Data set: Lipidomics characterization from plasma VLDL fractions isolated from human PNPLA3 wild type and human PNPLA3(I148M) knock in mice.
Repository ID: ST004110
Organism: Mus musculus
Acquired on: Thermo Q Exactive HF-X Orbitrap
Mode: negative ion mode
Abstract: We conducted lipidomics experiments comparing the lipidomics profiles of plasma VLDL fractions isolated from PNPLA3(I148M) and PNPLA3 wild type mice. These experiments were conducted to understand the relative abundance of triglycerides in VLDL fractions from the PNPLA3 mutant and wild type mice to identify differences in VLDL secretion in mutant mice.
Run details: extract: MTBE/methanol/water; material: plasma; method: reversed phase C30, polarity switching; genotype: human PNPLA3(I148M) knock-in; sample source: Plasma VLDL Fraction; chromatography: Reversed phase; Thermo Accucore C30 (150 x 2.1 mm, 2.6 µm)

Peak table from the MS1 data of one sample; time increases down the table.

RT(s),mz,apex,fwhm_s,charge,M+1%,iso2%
713,762.602,6.5e4,4,-,-,-
714,331.973,1.3e5,44,-,-,-
714,756.946,9.0e4,19,-,-,-
714,294.954,8.1e4,29,-,-,-
714,353.955,7.6e4,15,-,-,-
714,230.041,7.2e4,46,-,-,-
714,300.082,6.1e4,11,-,-,-
715,210.884,1.6e5,10,-,-,-
715,236.929,1.3e5,7,-,-,-
715,212.882,1.2e5,7,-,-,-
715,452.923,1.0e5,21,-,-,-
715,357.064,8.8e4,33,-,-,-
715,235.919,7.5e4,15,-,-,-
715,304.914,6.5e4,7,-,-,-
716,362.942,7.3e4,35,-,-,-
717,352.854,1.3e5,9,-,-,-
717,424.889,1.1e5,14,-,-,-
717,498.785,9.8e4,9,-,-,-
717,249.120,7.6e4,7,-,-,-
717,237.076,6.7e4,20,-,-,-
717,830.572,6.0e4,6,-,-,-
718,814.601,6.1e4,8,-,-,-
718,311.169,8.0e4,44,-,-,-
718,376.068,7.4e4,9,-,-,-
719,562.875,2.2e5,16,-,-,-
719,314.909,2.0e5,5,-,-,-
719,732.627,1.1e5,11,-,-,-
719,236.930,8.2e4,6,-,-,-
720,325.184,8.7e4,18,-,-,-
720,827.563,6.9e4,11,-,-,-
722,362.876,7.3e4,11,-,-,-
722,554.939,6.9e4,10,-,-,-
723,747.612,1.8e5,33,-,-,-
723,245.989,8.7e4,18,-,-,-
723,304.914,7.8e4,8,-,-,-
724,224.961,1.4e5,18,-,-,-
724,624.859,1.2e5,18,-,-,-
724,652.829,1.1e5,18,-,-,-
724,636.878,6.0e4,12,-,-,-
725,397.369,7.4e4,13,-,-,-
725,200.919,6.7e4,14,-,-,-
725,814.563,6.6e4,12,-,-,-
725,301.526,6.0e4,9,-,-,-
726,584.907,2.3e5,12,1,28,-
726,654.826,1.7e5,18,-,-,-
726,815.556,1.5e5,11,1,65,-
726,248.937,1.5e5,9,-,-,-
726,642.808,9.0e4,12,-,-,-
726,576.882,8.3e4,8,-,-,-
726,570.891,2.6e5,18,1,27,-
726,634.882,7.5e4,8,-,-,-
726,428.102,6.0e4,4,-,-,-
727,622.862,2.1e5,17,-,-,-
727,608.846,2.1e5,9,-,-,-
727,249.964,1.3e5,15,-,-,-
727,212.640,1.3e5,9,-,-,-
727,640.810,1.0e5,11,-,-,-
727,790.540,1.0e5,10,-,-,-
727,242.177,8.8e4,41,-,-,-
727,582.909,8.5e4,26,-,-,-
727,687.545,8.3e4,8,-,-,-
727,341.108,7.9e4,4,-,-,-
728,586.904,2.7e5,18,1,22,-
728,538.927,1.9e5,7,-,-,-
728,986.537,1.8e5,11,1,55,-
728,610.843,1.2e5,11,-,-,-
728,840.533,1.0e5,7,-,-,-
728,212.646,9.0e4,12,-,-,-
728,732.627,8.7e4,15,-,-,-
728,980.520,7.7e4,4,-,-,-
728,638.813,7.1e4,8,-,-,-
729,550.945,1.3e5,11,-,-,-
729,290.119,1.1e5,19,-,-,-
729,552.942,9.2e4,18,-,-,-
729,616.871,7.1e4,7,-,-,-
730,248.827,1.1e5,11,-,-,-
730,1054.526,9.3e4,9,-,-,-
730,540.924,8.3e4,12,-,-,-
731,919.553,2.6e5,9,1,40,-
731,602.853,1.3e5,33,-,-,-
731,812.629,1.1e5,21,-,-,-
731,753.543,1.0e5,8,-,-,-
731,315.082,9.0e4,28,-,-,-
731,315.103,7.7e4,11,-,-,-
732,249.002,2.5e5,11,-,-,-
732,727.602,1.3e5,8,1,48,-
732,249.214,1.0e5,9,-,-,-
732,481.463,7.6e4,16,-,-,-
732,239.067,7.2e4,8,-,-,-
732,702.588,7.1e4,10,-,-,-
733,249.009,2.0e5,11,-,-,-
733,504.876,1.9e5,17,-,-,-
733,542.831,1.4e5,18,-,-,-
733,598.857,8.3e4,14,-,-,-
733,427.972,1.6e5,21,-,-,-
733,496.850,1.2e5,8,-,-,-
733,483.961,8.9e4,16,-,-,-
734,556.871,2.7e5,17,-,-,-
734,584.841,2.6e5,16,-,-,-
734,480.961,2.5e5,15,-,-,-
734,486.952,2.2e5,17,-,-,-
734,534.867,2.0e5,18,-,-,-
734,566.893,1.9e5,14,-,-,-
734,474.908,1.5e5,15,-,-,-
734,224.966,1.5e5,28,-,-,-
734,253.145,1.5e5,18,-,-,-
734,551.884,1.2e5,15,-,-,-
734,622.796,9.0e4,15,-,-,-
734,249.023,8.1e4,5,-,-,-
735,471.943,1.2e5,17,-,-,-
735,434.981,1.0e5,29,-,-,-
735,249.116,8.9e4,46,-,-,-
735,510.891,8.4e4,14,-,-,-
735,501.910,8.4e4,8,-,-,-
735,436.952,8.1e4,17,-,-,-
736,494.853,2.5e5,18,-,-,-
736,530.935,2.0e5,10,-,-,-
736,532.932,1.8e5,16,-,-,-
736,574.820,1.8e5,17,-,-,-
736,300.082,1.5e5,9,-,-,-
736,328.904,1.2e5,8,-,-,-
736,262.990,1.2e5,17,-,-,-
736,236.106,1.0e5,16,-,-,-
736,600.854,1.0e5,19,-,-,-
736,471.146,1.0e5,8,-,-,-
736,528.938,8.1e4,13,-,-,-
736,448.996,7.8e4,9,-,-,-
736,309.171,7.5e4,6,-,-,-
737,369.103,2.4e5,11,-,-,-
737,355.087,2.2e5,10,-,-,-
737,470.913,2.0e5,16,-,-,-
737,1025.256,1.7e5,6,1,80,64
737,503.907,1.6e5,19,-,-,-
737,287.098,1.5e5,10,-,-,-
737,428.102,1.3e5,11,-,-,-
737,528.814,1.3e5,16,-,-,-
737,488.862,1.2e5,16,-,-,-
737,294.180,1.2e5,19,-,-,-
737,722.618,1.1e5,11,1,48,-
737,428.964,1.1e5,13,-,-,-
737,918.615,1.1e5,10,-,-,-
737,701.586,1.0e5,21,-,-,-
737,314.109,9.8e4,9,-,-,-
737,301.077,9.8e4,7,-,-,-
737,544.852,9.6e4,14,-,-,-
737,216.118,8.3e4,18,-,-,-
737,436.978,8.2e4,9,-,-,-
737,794.951,8.2e4,14,-,-,-
737,373.050,6.6e4,8,-,-,-
738,472.911,2.6e5,14,-,-,-
738,850.628,2.5e5,11,1,54,-
738,210.884,2.1e5,7,-,-,-
738,781.634,2.1e5,12,-,-,-
738,212.882,1.7e5,7,-,-,-
738,386.130,1.6e5,9,-,-,-
738,400.885,1.2e5,6,-,-,-
738,524.820,1.1e5,17,-,-,-
738,264.934,9.9e4,5,-,-,-
738,735.583,9.7e4,34,-,-,-
738,356.144,9.3e4,13,-,-,-
738,762.602,7.7e4,4,-,-,-
738,473.283,7.3e4,6,-,-,-
738,562.898,6.8e4,8,-,-,-
738,587.841,6.3e4,9,-,-,-
739,367.135,2.3e5,20,-,-,-
739,443.152,2.3e5,9,-,-,-
739,342.053,2.2e5,11,-,-,-
739,238.008,2.0e5,15,-,-,-
739,793.630,1.8e5,8,1,64,-
739,267.068,1.8e5,22,-,-,-
739,590.833,1.7e5,16,-,-,-
739,414.125,1.7e5,9,-,-,-
739,427.106,1.6e5,6,-,-,-
739,385.135,1.4e5,10,-,-,-
739,427.157,1.2e5,20,-,-,-
739,278.111,1.1e5,20,-,-,-
739,485.162,1.0e5,16,-,-,-
739,341.108,1.0e5,9,-,-,-
739,355.124,9.8e4,17,-,-,-
739,383.119,9.5e4,8,-,-,-
739,400.109,9.4e4,57,-,-,-
739,453.136,8.0e4,9,-,-,-
739,585.844,7.0e4,6,-,-,-
739,450.994,7.0e4,6,-,-,-
739,624.794,6.6e4,8,-,-,-
740,490.859,2.5e5,16,-,-,-
740,413.091,2.3e5,9,-,-,-
740,455.152,1.6e5,10,-,-,-
740,527.467,1.3e5,14,-,-,-
740,457.167,1.3e5,10,-,-,-
740,358.086,1.2e5,27,-,-,-
740,539.865,1.2e5,15,-,-,-
740,517.029,1.1e5,8,-,-,-
740,204.970,1.0e5,6,-,-,-
740,346.997,9.5e4,14,-,-,-
740,481.333,9.1e4,4,-,-,-
740,592.830,8.9e4,11,-,-,-
740,221.154,8.1e4,11,-,-,-
740,430.070,7.9e4,8,-,-,-
740,329.159,6.8e4,7,-,-,-
740,505.904,1.9e5,18,-,-,-
740,519.920,1.8e5,15,-,-,-
740,876.525,1.2e5,8,-,-,-
740,538.838,1.1e5,18,-,-,-
740,399.150,8.9e4,49,-,-,-
740,699.619,8.7e4,25,-,-,-
740,473.940,8.5e4,13,-,-,-
740,468.916,7.9e4,13,-,-,-
740,582.844,7.9e4,12,-,-,-
740,536.843,6.9e4,4,-,-,-
741,460.892,2.5e5,16,-,-,-
741,508.869,1.8e5,15,-,-,-
741,540.834,1.5e5,16,-,-,-
741,292.090,1.1e5,12,-,-,-
741,407.169,1.1e5,14,-,-,-
741,510.866,1.1e5,14,-,-,-
741,485.958,1.0e5,15,-,-,-
741,280.090,9.2e4,69,-,-,-
741,544.828,8.5e4,13,-,-,-
741,543.028,6.6e4,5,-,-,-
742,542.856,2.6e5,17,-,-,-
742,262.075,2.4e5,11,-,-,-
742,572.822,1.9e5,18,-,-,-
742,422.937,1.4e5,15,-,-,-
742,517.922,1.4e5,19,-,-,-
742,564.896,1.4e5,16,-,-,-
742,772.959,1.3e5,11,-,-,-
742,530.811,1.0e5,14,-,-,-
742,488.949,8.2e4,15,-,-,-
743,570.825,1.6e5,16,-,-,-
743,424.934,1.5e5,16,-,-,-
743,454.901,1.4e5,16,-,-,-
743,507.901,1.2e5,16,-,-,-
743,474.933,1.2e5,19,-,-,-
743,425.401,1.2e5,14,-,-,-
743,469.946,1.2e5,17,-,-,-
743,576.817,1.2e5,20,-,-,-
743,208.072,1.2e5,38,-,-,-
743,558.868,1.1e5,15,-,-,-
743,248.932,1.0e5,6,-,-,-
743,690.956,9.4e4,34,-,-,-
743,496.974,8.9e4,15,-,-,-
744,548.883,2.1e5,16,-,-,-
744,568.893,1.6e5,83,-,-,-
744,777.550,1.4e5,17,-,-,-
744,526.817,1.3e5,19,-,-,-
744,453.432,9.9e4,25,-,-,-
744,411.385,8.7e4,15,-,-,-
744,200.919,7.4e4,15,-,-,-
745,499.436,8.0e4,21,-,-,-
745,397.369,7.9e4,24,-,-,-
745,467.948,6.9e4,15,-,-,-
746,773.583,1.1e5,8,-,-,-
746,248.829,1.1e5,73,-,-,-
746,245.989,6.5e4,5,-,-,-
746,304.914,6.0e4,11,-,-,-
747,776.546,2.6e5,13,-,-,-
748,225.897,1.6e5,11,-,-,-
748,236.930,1.2e5,22,-,-,-
748,840.947,8.8e4,8,-,-,-
748,311.169,7.6e4,19,-,-,-
749,584.906,2.5e5,71,-,-,-
749,621.868,7.9e4,17,-,-,-
749,573.892,7.0e4,18,-,-,-
749,452.923,6.2e4,12,-,-,-
750,249.214,1.1e5,14,-,-,-
750,237.076,7.7e4,42,-,-,-
750,543.028,6.7e4,5,-,-,-
750,239.067,6.5e4,18,-,-,-
751,608.846,2.2e5,71,-,-,-
751,350.868,1.7e5,4,-,-,-
751,552.943,1.6e5,34,-,-,-
751,314.910,1.4e5,5,-,-,-
751,909.574,1.2e5,8,-,-,-
751,1030.526,1.2e5,8,-,-,-
751,303.914,1.0e5,11,-,-,-
751,554.939,9.0e4,17,-,-,-
751,249.120,9.0e4,17,-,-,-
751,206.891,8.6e4,11,-,-,-
752,624.859,1.3e5,16,-,-,-
752,386.130,1.2e5,28,-,-,-
752,206.646,1.1e5,11,-,-,-
753,766.539,1.9e5,6,-,-,-
753,206.640,1.7e5,10,-,-,-
753,590.898,8.8e4,29,-,-,-
753,1098.511,8.2e4,5,-,-,-
753,658.820,8.0e4,30,-,-,-
753,385.135,7.8e4,29,-,-,-
753,481.464,6.5e4,10,-,-,-
753,325.184,6.2e4,11,-,-,-
753,495.479,6.1e4,14,-,-,-
754,962.537,2.3e5,9,1,63,-
754,816.533,1.1e5,6,-,-,-
754,744.565,1.1e5,7,-,-,-
754,294.954,1.0e5,17,-,-,-
754,247.794,9.1e4,34,-,-,-
754,638.813,8.6e4,56,-,-,-
754,956.521,8.4e4,7,-,-,-
754,636.878,6.6e4,8,-,-,-
754,572.822,5.9e4,5,-,-,-
755,446.907,1.1e5,20,-,-,-
755,346.998,6.8e4,8,-,-,-
755,249.964,1.5e5,14,-,-,-
755,794.633,8.9e4,11,-,-,-
755,206.897,7.2e4,11,-,-,-
755,428.102,7.2e4,6,-,-,-
755,218.078,6.9e4,10,-,-,-
756,344.091,1.2e5,9,-,-,-
756,236.930,1.2e5,9,-,-,-
756,383.119,7.4e4,13,-,-,-
756,315.103,7.2e4,16,-,-,-
756,587.906,6.1e4,13,-,-,-
757,224.964,1.1e5,3,-,-,-
758,299.919,2.5e5,5,-,-,-
758,654.826,1.5e5,95,-,-,-
758,640.811,1.2e5,34,-,-,-
758,239.903,8.6e4,7,-,-,-
758,212.965,6.2e4,6,-,-,-
758,227.028,6.1e4,6,-,-,-
758,607.852,6.0e4,17,-,-,-
759,301.115,9.4e4,31,-,-,-
759,921.569,6.6e4,6,-,-,-
760,358.086,6.7e4,8,-,-,-
761,652.829,1.3e5,57,-,-,-
761,838.949,8.0e4,20,-,-,-
762,649.554,1.2e5,20,1,44,-
762,642.808,1.0e5,56,-,-,-
763,249.964,1.1e5,11,-,-,-
763,327.093,6.8e4,16,-,-,-
764,939.541,1.5e5,15,1,45,-
764,590.833,6.9e4,15,-,-,-
764,538.927,2.0e5,37,-,-,-
764,610.843,1.3e5,27,-,-,-
764,690.956,1.1e5,19,-,-,-
764,480.961,1.0e5,13,-,-,-
764,616.870,9.5e4,21,-,-,-
764,1000.507,7.4e4,12,-,-,-
764,216.118,7.2e4,21,-,-,-
764,341.108,7.1e4,13,-,-,-
764,471.943,6.3e4,10,-,-,-
764,469.946,6.1e4,6,-,-,-
765,618.868,2.5e5,36,-,-,-
765,574.885,2.2e5,75,-,-,-
765,244.114,2.0e5,54,-,-,-
765,793.631,2.0e5,14,1,40,-
765,770.962,1.4e5,13,-,-,-
765,456.898,1.2e5,13,-,-,-
765,772.959,1.1e5,15,-,-,-
765,505.904,7.5e4,11,-,-,-
765,343.174,6.5e4,9,-,-,-
765,219.098,6.0e4,14,-,-,-
766,200.646,2.1e5,10,-,-,-
766,885.574,1.7e5,10,1,54,-
766,200.891,1.6e5,11,-,-,-
766,932.520,1.5e5,11,-,-,-
766,1006.524,1.2e5,12,1,77,-
766,802.981,1.1e5,5,-,-,-
766,860.521,8.6e4,5,-,-,-
766,249.214,8.2e4,10,-,-,-
766,953.561,7.8e4,12,-,-,-
766,504.879,7.8e4,19,-,-,-
766,566.892,7.1e4,19,-,-,-
766,231.110,7.0e4,18,-,-,-
766,540.835,6.7e4,8,-,-,-
767,224.962,1.4e5,10,-,-,-
767,200.897,1.2e5,11,-,-,-
767,331.113,1.0e5,31,-,-,-
767,230.098,9.1e4,18,-,-,-
768,792.533,1.8e5,11,1,41,41
768,743.543,1.4e5,8,-,-,-
768,548.883,1.0e5,10,-,-,-
768,749.583,1.0e5,9,-,-,-
768,499.436,9.3e4,28,-,-,-
768,474.908,8.1e4,8,-,-,-
768,236.106,8.0e4,22,-,-,-
768,600.919,7.4e4,9,-,-,-
768,329.158,6.9e4,4,-,-,-
768,778.640,6.8e4,9,-,-,-
768,1074.512,6.6e4,9,-,-,-
768,916.544,6.3e4,7,-,-,-
768,375.165,6.1e4,8,-,-,-
769,484.955,2.2e5,16,-,-,-
769,656.823,1.5e5,58,-,-,-
769,844.949,1.2e5,12,-,-,-
769,315.082,8.9e4,57,-,-,-
769,572.822,8.9e4,14,-,-,-
769,508.869,7.0e4,17,-,-,-
769,345.983,6.0e4,14,-,-,-
770,604.852,2.0e5,61,-,-,-
770,311.169,7.8e4,6,-,-,-
770,576.882,1.1e5,31,-,-,-
770,224.959,1.1e5,5,-,-,-
770,503.907,7.9e4,12,-,-,-
770,819.553,7.8e4,11,-,-,-
770,534.867,7.5e4,14,-,-,-
770,413.091,6.9e4,17,-,-,-
771,878.593,9.8e4,9,-,-,-
771,612.594,8.9e4,5,-,-,-
773,606.849,2.4e5,146,-,-,-
773,896.565,1.3e5,15,1,75,-
